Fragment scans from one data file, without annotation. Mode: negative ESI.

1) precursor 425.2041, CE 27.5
59.013,100.00%
61.987,3.30%
71.013,41.21%
72.008,9.10%
72.992,2.90%
73.028,9.10%
75.008,5.10%
83.013,3.00%
85.028,15.10%
87.008,2.80%
89.023,31.40%
93.033,2.80%
95.013,3.60%
96.959,4.20%
99.008,3.60%
100.003,27.20%
101.023,30.59%
113.024,18.01%
119.034,11.60%
143.034,2.70%
144.030,37.01%
161.045,13.50%
179.056,7.80%
191.056,11.10%
203.128,4.00%
365.182,98.58%
366.185,11.50%
379.163,2.80%

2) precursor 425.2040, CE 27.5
55.018,2.40%
58.005,3.00%
59.013,99.80%
61.987,2.20%
71.013,55.91%
72.992,4.20%
73.029,12.50%
83.013,5.10%
85.028,15.91%
87.008,13.10%
89.023,43.60%
95.013,3.70%
99.008,3.50%
101.023,41.09%
113.024,23.80%
119.034,16.39%
125.024,2.90%
131.034,2.40%
143.034,7.20%
149.045,2.50%
159.030,2.50%
161.045,33.69%
179.056,19.60%
203.129,13.60%
305.088,9.80%
323.099,2.60%
365.182,100.00%
366.185,9.40%

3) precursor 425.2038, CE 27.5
59.013,100.00%
71.013,18.30%
73.028,5.00%
83.013,3.80%
85.028,10.10%
89.023,5.80%
101.024,18.70%
113.024,8.00%
115.853,3.10%
159.029,3.30%
161.045,20.80%
171.015,3.40%
365.182,41.60%

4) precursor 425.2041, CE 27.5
55.018,1.80%
57.033,1.10%
59.013,100.00%
61.987,7.00%
70.962,1.30%
71.013,30.40%
72.992,1.30%
73.028,9.90%
75.008,1.90%
83.013,4.80%
85.028,14.20%
87.008,1.60%
87.044,1.90%
89.023,9.90%
95.013,2.00%
99.008,3.30%
101.023,28.49%
113.024,11.50%
119.034,3.70%
143.035,2.20%
151.039,1.20%
159.029,2.90%
161.045,25.10%
179.056,2.70%
191.056,2.00%
203.129,10.90%
365.182,54.00%
366.185,4.70%

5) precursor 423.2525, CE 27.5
78.958,11.70%
110.984,8.30%
152.995,1.00%
167.011,11.50%
185.022,2.60%
255.233,100.00%
256.237,10.00%
423.253,24.10%

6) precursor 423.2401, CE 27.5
59.013,100.00%
60.016,1.40%
331.193,4.10%

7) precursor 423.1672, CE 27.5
59.013,2.00%
69.962,1.50%
133.029,4.70%
134.037,2.20%
135.045,37.60%
136.047,1.40%
137.024,1.90%
161.024,10.30%
179.035,30.20%
180.039,1.50%
261.114,100.00%
262.117,8.40%
423.168,12.70%

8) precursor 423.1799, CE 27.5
59.013,56.79%
69.033,7.90%
71.013,30.20%
72.992,9.80%
78.958,15.91%
85.028,14.00%
87.008,13.50%
89.024,13.70%
93.034,25.39%
101.024,10.10%
109.029,8.50%
118.980,14.90%
119.050,22.80%
121.120,6.50%
135.045,15.00%
145.030,10.10%
161.024,22.71%
163.040,24.30%
165.055,11.70%
173.045,15.80%
179.035,16.30%
191.056,100.00%
195.065,7.30%
423.179,46.61%

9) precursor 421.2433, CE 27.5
69.033,3.50%
71.013,13.10%
78.958,5.30%
80.964,1.00%
109.065,3.20%
110.984,8.20%
124.052,1.00%
152.995,1.00%
185.022,17.30%
253.218,5.00%
275.239,1.10%
301.218,12.30%
302.221,1.90%
373.239,100.00%
374.243,14.60%

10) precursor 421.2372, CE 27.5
59.013,1.30%
78.958,5.40%
99.044,1.00%
110.984,3.50%
152.995,3.20%
167.011,1.70%
185.022,3.20%
253.218,100.00%
254.221,10.40%
421.237,8.10%

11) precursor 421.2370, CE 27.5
57.033,11.10%
59.013,53.81%
61.987,10.20%
71.049,8.00%
85.028,21.40%
87.008,100.00%
99.044,28.10%
121.029,63.62%
122.032,25.81%
123.011,6.60%
191.056,8.30%
287.202,15.80%
319.228,7.90%
352.297,7.30%
359.221,12.40%

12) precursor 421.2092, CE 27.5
59.013,100.00%
60.016,1.20%
61.987,10.20%
135.045,2.50%
161.024,2.10%
176.040,8.50%
179.035,2.80%
191.056,4.10%
195.066,1.10%
196.069,2.10%
329.177,1.70%
347.187,1.10%
358.123,1.50%

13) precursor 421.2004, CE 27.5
59.013,10.80%
78.958,62.79%
96.969,53.08%
125.096,5.50%
187.097,16.20%
191.057,1.20%
233.095,100.00%
234.098,5.30%

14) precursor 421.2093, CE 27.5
59.013,100.00%
60.016,1.30%
61.987,2.00%

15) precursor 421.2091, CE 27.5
59.013,100.00%
60.016,1.00%

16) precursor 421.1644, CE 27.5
57.033,5.60%
59.013,100.00%
71.013,30.30%
71.049,5.20%
72.992,8.10%
73.028,7.50%
85.028,16.39%
87.008,12.10%
89.023,18.70%
93.034,12.90%
96.959,8.00%
99.044,11.70%
101.023,23.60%
113.024,6.30%
121.028,6.80%
123.044,6.90%
125.023,6.30%
133.028,6.00%
144.168,4.90%
146.081,30.49%
173.046,10.80%
175.039,8.10%
191.056,28.00%
201.020,5.20%
219.030,9.40%
277.124,28.71%
377.182,30.20%
421.168,89.31%

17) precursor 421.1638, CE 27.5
57.033,34.40%
59.013,100.00%
71.013,34.59%
72.992,6.00%
73.028,9.20%
75.008,9.80%
81.034,8.30%
85.028,24.19%
87.008,10.30%
89.023,10.50%
93.034,14.29%
95.013,6.60%
99.008,7.80%
99.044,34.01%
101.024,18.80%
108.021,13.50%
109.029,40.41%
113.024,22.40%
125.024,10.20%
137.024,15.91%
153.019,53.71%
171.029,5.70%
191.056,11.70%
249.062,19.20%
267.073,19.20%
377.184,8.80%
387.094,11.00%
421.164,44.80%

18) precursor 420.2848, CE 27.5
57.033,0.60%
59.013,1.20%
69.033,2.10%
78.958,4.30%
80.964,21.70%
83.049,4.10%
84.053,1.20%
99.044,3.10%
100.047,1.10%
101.060,40.89%
102.063,11.20%
110.984,7.00%
123.081,0.50%
149.097,0.50%
152.995,1.40%
185.022,15.41%
253.217,5.00%
274.227,0.70%
317.212,1.40%
318.216,6.80%
319.221,0.60%
335.224,0.50%
336.228,1.90%
420.284,100.00%

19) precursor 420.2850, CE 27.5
59.013,67.48%
60.016,6.10%
69.033,1.70%
78.958,8.50%
80.964,61.38%
83.049,3.40%
84.053,1.30%
99.044,7.80%
100.048,2.40%
101.060,27.20%
102.063,9.00%
110.100,0.80%
110.984,1.80%
152.995,16.70%
177.148,0.70%
185.022,2.20%
253.217,8.40%
291.233,0.80%
292.238,3.30%
337.312,0.80%
376.294,2.90%
420.284,100.00%

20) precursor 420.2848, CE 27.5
57.033,0.50%
59.013,1.10%
69.033,2.20%
70.037,0.50%
71.049,0.50%
78.958,2.80%
80.964,0.60%
83.049,3.40%
84.053,0.80%
99.044,3.30%
99.081,0.50%
100.047,1.20%
101.060,45.51%
102.063,12.30%
103.064,0.60%
110.984,4.60%
123.081,0.70%
149.096,0.50%
152.995,1.20%
185.022,9.20%
253.218,2.80%
274.226,1.00%
317.213,1.20%
318.216,7.30%
319.221,0.80%
335.224,0.60%
336.227,2.30%
420.285,100.00%

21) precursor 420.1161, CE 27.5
59.013,2.90%
61.987,100.00%
125.024,1.30%
151.076,8.70%
191.056,1.20%
195.066,30.81%
196.070,1.90%
219.066,9.60%
237.077,3.00%
357.120,18.90%
358.123,2.20%

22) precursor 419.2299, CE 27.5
59.013,100.00%
60.016,1.40%

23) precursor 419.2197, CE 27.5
59.013,100.00%
60.016,14.00%
61.017,13.60%

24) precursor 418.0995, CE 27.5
59.013,40.60%
61.987,100.00%
70.916,2.30%
71.013,5.00%
73.028,1.30%
85.028,3.50%
87.008,1.00%
89.023,1.60%
93.034,3.90%
99.008,1.00%
99.044,1.50%
101.023,5.00%
111.044,1.40%
113.023,2.80%
119.049,1.50%
133.029,1.20%
135.044,2.00%
145.029,1.80%
161.025,3.70%
161.045,2.80%
162.048,1.00%
163.040,1.60%
173.045,3.60%
179.035,2.20%
191.056,10.40%
269.104,2.90%
311.115,1.50%
358.156,1.30%

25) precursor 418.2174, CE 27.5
59.013,100.00%
60.016,11.40%
61.017,2.10%

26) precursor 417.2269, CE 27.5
57.033,2.50%
59.013,34.20%
61.987,1.00%
69.033,6.60%
71.049,1.70%
83.049,13.20%
85.028,1.10%
97.065,1.20%
99.044,12.81%
123.081,2.60%
124.016,1.50%
125.096,1.40%
147.118,1.30%
149.096,1.80%
152.011,1.80%
163.111,1.10%
165.128,1.50%
167.034,2.70%
167.107,5.10%
167.143,1.00%
193.122,2.40%
251.166,3.70%
273.223,3.20%
317.213,3.30%
335.224,70.61%
336.226,8.50%
357.205,5.10%
417.226,100.00%

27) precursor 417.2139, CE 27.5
59.013,100.00%
60.016,1.10%

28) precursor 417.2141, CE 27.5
59.013,100.00%
60.016,1.00%

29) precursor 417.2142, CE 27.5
59.013,100.00%
60.016,1.30%
69.533,1.40%

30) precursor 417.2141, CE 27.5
59.013,100.00%
60.016,1.30%

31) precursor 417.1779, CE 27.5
57.033,1.00%
59.013,100.00%
60.016,1.10%
71.013,25.29%
73.028,8.00%
75.008,1.20%
83.013,3.00%
85.028,10.80%
87.008,1.00%
89.024,3.00%
93.034,1.90%
95.013,1.90%
97.029,1.30%
99.008,4.00%
101.023,17.70%
113.024,11.80%
139.075,1.00%
143.035,2.00%
159.029,3.90%
161.045,39.31%
162.049,1.20%
165.092,3.70%
173.045,1.20%
191.056,5.60%
205.035,1.40%
357.156,26.49%
358.159,3.20%
417.177,1.70%

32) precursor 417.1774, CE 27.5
57.034,1.00%
59.013,100.00%
60.016,1.90%
71.013,9.10%
71.075,1.90%
73.028,4.00%
85.028,2.50%
87.008,1.80%
89.023,6.20%
93.033,2.00%
96.959,2.70%
99.044,1.60%
101.024,5.40%
108.843,1.00%
113.024,4.80%
119.034,2.80%
135.045,1.40%
145.029,2.00%
161.024,1.00%
161.046,1.90%
163.040,1.40%
173.045,2.60%
179.035,1.00%
191.056,12.90%
331.176,1.90%

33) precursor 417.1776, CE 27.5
57.033,3.50%
59.013,27.39%
68.997,2.80%
69.033,3.10%
71.013,27.00%
72.992,6.80%
73.028,2.20%
75.008,24.19%
85.028,27.81%
87.008,9.90%
89.023,6.90%
95.013,7.70%
99.008,14.79%
99.081,2.20%
103.003,2.70%
113.024,37.21%
115.003,2.70%
117.018,4.30%
129.018,2.60%
167.107,48.80%
168.111,2.80%
175.025,3.80%
231.051,2.90%
249.062,47.09%
250.065,2.80%
267.073,100.00%
268.077,4.80%
417.178,71.48%

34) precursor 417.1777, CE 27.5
57.033,5.40%
59.013,32.59%
68.997,2.50%
69.033,5.00%
71.013,30.49%
72.992,8.00%
75.008,32.01%
85.028,35.01%
87.008,12.60%
89.023,7.70%
95.013,10.00%
99.008,16.10%
99.081,3.10%
103.003,3.50%
111.008,2.40%
113.024,39.70%
115.003,3.30%
117.019,4.80%
129.019,3.30%
167.107,63.72%
168.111,4.80%
175.024,4.90%
231.052,3.60%
249.062,57.08%
250.065,3.70%
267.073,100.00%
268.076,5.30%
417.177,87.70%

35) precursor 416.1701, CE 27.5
59.013,7.40%
61.987,100.00%
84.008,1.90%
97.028,2.30%
99.044,3.10%
189.129,1.50%
205.087,1.10%
313.182,3.60%
331.193,3.70%
416.170,27.91%

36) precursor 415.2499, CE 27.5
81.033,100.00%
82.037,2.70%
99.044,7.60%
371.260,1.60%
415.250,18.01%

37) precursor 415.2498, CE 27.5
59.013,3.80%
69.033,4.60%
81.034,1.30%
97.065,1.30%
99.044,100.00%
100.047,2.50%
111.044,1.10%
121.065,1.50%
123.081,1.90%
163.112,1.30%
165.128,1.00%
203.144,1.70%
219.175,1.20%
271.208,2.40%
289.218,5.90%
305.213,8.20%
315.197,10.00%
316.200,1.40%
333.208,96.19%
334.211,11.40%
415.250,26.81%

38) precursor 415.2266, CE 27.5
59.013,8.40%
78.958,4.60%
99.044,33.59%
152.995,25.29%
227.202,6.20%
279.233,100.00%
280.237,12.00%
333.208,2.10%
371.258,1.00%

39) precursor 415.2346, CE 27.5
59.013,100.00%
60.016,1.00%
71.013,13.70%
73.028,12.20%
78.958,3.50%
83.013,3.50%
85.028,2.90%
89.023,5.30%
96.969,3.10%
99.044,1.20%
101.024,11.50%
113.024,5.40%
119.035,1.30%
151.076,1.20%
161.045,1.70%
191.056,2.20%
233.096,2.40%

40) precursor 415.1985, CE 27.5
59.013,100.00%
60.016,1.20%

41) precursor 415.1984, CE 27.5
59.013,100.00%
60.016,1.20%
125.024,1.30%
151.003,2.20%

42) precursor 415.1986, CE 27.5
59.013,100.00%
60.016,1.00%

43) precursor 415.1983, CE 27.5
59.013,100.00%
60.016,1.10%
69.424,1.10%

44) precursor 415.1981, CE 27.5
59.013,100.00%
60.016,1.20%
71.013,19.40%
72.992,2.20%
73.029,1.50%
83.013,1.20%
85.028,4.60%
87.008,2.00%
89.023,19.49%
93.034,1.60%
99.044,4.40%
101.024,11.70%
107.086,2.10%
113.024,7.30%
119.034,7.90%
143.035,1.30%
151.040,12.40%
161.045,2.20%
161.133,7.10%
173.133,4.50%
179.056,1.60%
191.056,3.30%
191.145,1.30%
217.124,1.20%
235.134,31.81%
236.138,2.90%
253.146,1.70%
415.197,9.30%

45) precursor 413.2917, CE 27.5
59.013,100.00%
70.065,3.00%

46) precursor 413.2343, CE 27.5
59.013,5.70%
80.026,1.20%
83.013,3.30%
99.044,99.61%
100.048,3.20%
120.021,2.90%
121.065,1.20%
123.044,1.20%
124.016,45.51%
147.934,1.10%
164.048,1.00%
165.054,1.10%
178.063,3.80%
229.160,2.60%
257.191,1.40%
269.192,2.50%
310.087,1.00%
313.182,100.00%
314.185,11.00%
413.235,12.20%

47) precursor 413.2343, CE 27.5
59.013,2.10%
80.026,11.70%
99.044,10.50%
124.016,100.00%
125.019,3.10%
313.182,2.30%
413.234,42.41%

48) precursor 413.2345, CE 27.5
57.033,1.60%
59.013,3.30%
69.033,1.30%
97.029,8.80%
97.065,2.80%
99.044,100.00%
100.048,2.30%
107.050,1.50%
109.029,1.20%
121.065,11.20%
122.037,1.00%
123.081,2.70%
147.081,1.80%
151.112,2.80%
187.075,1.80%
189.092,3.30%
191.107,1.40%
203.108,2.60%
269.192,6.10%
313.182,17.40%
314.184,1.90%
331.193,1.10%
369.244,1.50%
395.224,6.70%
413.234,40.80%

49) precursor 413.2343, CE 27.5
57.033,1.10%
59.013,2.00%
69.033,1.00%
97.029,7.30%
97.065,2.70%
99.044,100.00%
100.048,2.40%
121.065,14.10%
122.037,1.70%
123.081,2.70%
137.097,1.30%
147.081,1.50%
151.112,1.40%
161.097,1.00%
187.076,2.80%
189.092,5.10%
191.108,1.80%
203.108,2.00%
269.192,8.20%
295.229,1.20%
313.182,27.71%
314.186,2.70%
331.192,2.10%
351.232,1.20%
369.245,1.30%
395.223,7.40%
396.225,1.10%
413.234,39.70%

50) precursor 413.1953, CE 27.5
59.013,15.60%
61.987,4.70%
80.916,6.00%
85.029,1.40%
97.029,30.49%
99.044,2.90%
122.036,2.30%
124.016,2.60%
127.076,12.10%
161.024,2.10%
161.097,1.50%
165.056,2.00%
189.129,13.00%
191.071,5.90%
203.145,3.10%
205.087,10.30%
207.102,4.00%
269.191,5.50%
283.171,5.50%
287.203,2.30%
313.145,2.30%
313.182,49.39%
314.185,7.10%
331.192,100.00%
332.196,13.00%
353.174,24.10%
354.179,2.70%
413.194,26.20%

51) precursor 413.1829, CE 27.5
59.013,100.00%
71.013,1.10%
133.014,1.10%

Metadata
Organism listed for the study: Solidago canadensis
Instrument: Q Exactive
Dataset: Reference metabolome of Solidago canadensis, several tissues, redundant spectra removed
